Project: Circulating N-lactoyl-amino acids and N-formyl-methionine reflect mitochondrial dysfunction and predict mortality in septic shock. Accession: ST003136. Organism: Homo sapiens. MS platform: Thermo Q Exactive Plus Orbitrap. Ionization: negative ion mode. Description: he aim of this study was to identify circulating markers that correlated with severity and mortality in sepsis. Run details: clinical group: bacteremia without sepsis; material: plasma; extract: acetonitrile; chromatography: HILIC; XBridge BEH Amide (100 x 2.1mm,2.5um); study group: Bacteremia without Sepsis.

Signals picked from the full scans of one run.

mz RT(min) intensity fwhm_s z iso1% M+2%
199.059 2.97 7.2e4 19 - - -
149.082 2.97 7.2e4 11 - - -
154.000 2.97 6.1e4 11 - - -
277.976 2.97 4.7e4 19 - - -
149.945 2.97 3.2e4 26 - - -
460.148 2.97 3.0e4 5 - - -
151.061 2.99 3.4e5 10 - - -
186.041 2.99 1.2e5 28 - - -
233.155 2.99 3.9e4 29 - - -
216.007 2.99 3.6e4 13 - - -
344.084 2.99 3.5e4 6 - - -
367.039 2.99 3.1e4 16 - - -
111.009 3.01 2.7e5 26 - - -
284.089 3.01 2.1e5 11 - - -
262.620 3.01 1.4e5 15 2 32 -
356.099 3.01 9.4e4 14 - - -
341.110 3.01 8.1e4 10 - - -
240.025 3.01 6.1e4 18 - - -
277.048 3.01 3.6e4 16 - - -
152.046 3.01 3.4e4 11 - - -
201.036 3.01 3.2e4 19 - - -
122.968 3.01 3.2e4 11 - - -
526.248 3.01 3.0e4 9 - - -
216.034 3.03 1.1e5 11 - - -
263.054 3.03 4.5e4 8 - - -
203.033 3.03 4.1e4 9 - - -
240.036 3.03 3.5e4 8 - - -
177.040 3.06 3.4e5 15 - - -
147.066 3.06 3.1e5 17 - - -
124.002 3.06 2.3e5 33 - - -
146.966 3.06 1.5e5 20 - - -
134.047 3.06 6.2e4 25 - - -
223.020 3.06 3.8e4 21 - - -
94.981 3.08 6.6e5 15 - - -
213.002 3.08 5.7e4 13 - - -
275.997 3.08 4.6e4 11 - - -
422.121 3.10 4.0e5 6 1 20 -
161.046 3.10 3.9e5 39 - - -
221.067 3.10 1.5e5 9 - - -
135.012 3.10 8.3e4 9 - - -
159.103 3.10 8.0e4 24 - - -
153.067 3.10 4.7e4 11 - - -
130.041 3.10 3.7e4 15 - - -
306.058 3.12 7.1e5 8 1 11 -
141.092 3.12 5.3e5 12 1 10 -
435.089 3.12 2.8e5 6 - - -
236.010 3.12 2.8e5 19 - - -
192.990 3.12 1.5e5 5 - - -
297.051 3.12 1.4e5 5 - - -
142.066 3.12 1.3e5 12 - - -
74.962 3.12 8.5e4 5 - - -
483.162 3.12 8.5e4 8 - - -
421.093 3.12 5.5e4 5 - - -
299.048 3.12 5.4e4 21 - - -
344.208 3.12 5.2e4 11 - - -
194.987 3.12 5.1e4 6 - - -
240.197 3.12 3.6e4 6 - - -
123.902 3.14 2.7e5 12 - - -
119.947 3.14 1.8e5 7 - - -
239.009 3.14 8.9e4 5 - - -
125.900 3.14 8.1e4 11 - - -
121.944 3.14 6.9e4 5 - - -
213.017 3.16 7.4e5 15 - - -
167.837 3.16 3.3e5 13 - - -
215.014 3.16 2.5e5 18 - - -
197.808 3.16 2.5e5 15 - - -
195.811 3.16 2.0e5 15 - - -
171.832 3.16 1.8e5 14 - - -
425.120 3.16 1.7e5 7 - - -
337.041 3.16 1.3e5 5 - - -
195.087 3.16 1.1e5 8 - - -
199.805 3.16 1.1e5 14 - - -
324.986 3.16 6.6e4 6 - - -
278.990 3.16 6.5e4 7 - - -
143.021 3.16 4.9e4 17 - - -
322.988 3.16 4.7e4 5 - - -
286.068 3.16 4.6e4 7 - - -
94.005 3.16 4.2e4 31 - - -
288.922 3.18 7.9e5 6 - - -
286.925 3.18 7.7e5 6 - - -
269.151 3.18 5.5e5 7 1 18 -
261.008 3.18 4.4e5 12 1 13 -
154.881 3.18 3.9e5 9 - - -
169.834 3.18 3.5e5 14 - - -
303.083 3.18 3.3e5 9 - - -
186.056 3.18 3.1e5 12 - - -
250.949 3.18 2.9e5 8 - - -
290.919 3.18 2.3e5 7 - - -
158.871 3.18 2.0e5 13 - - -
278.885 3.18 1.8e5 7 - - -
443.075 3.18 1.8e5 6 - - -
252.946 3.18 1.6e5 7 - - -
147.030 3.18 1.6e5 13 - - -
92.026 3.18 1.5e5 32 - - -
178.026 3.18 1.3e5 17 - - -
339.050 3.18 1.2e5 7 - - -
201.027 3.18 1.1e5 8 - - -
211.098 3.18 1.0e5 13 - - -
581.241 3.18 1.0e5 9 - - -
358.137 3.18 9.1e4 6 - - -
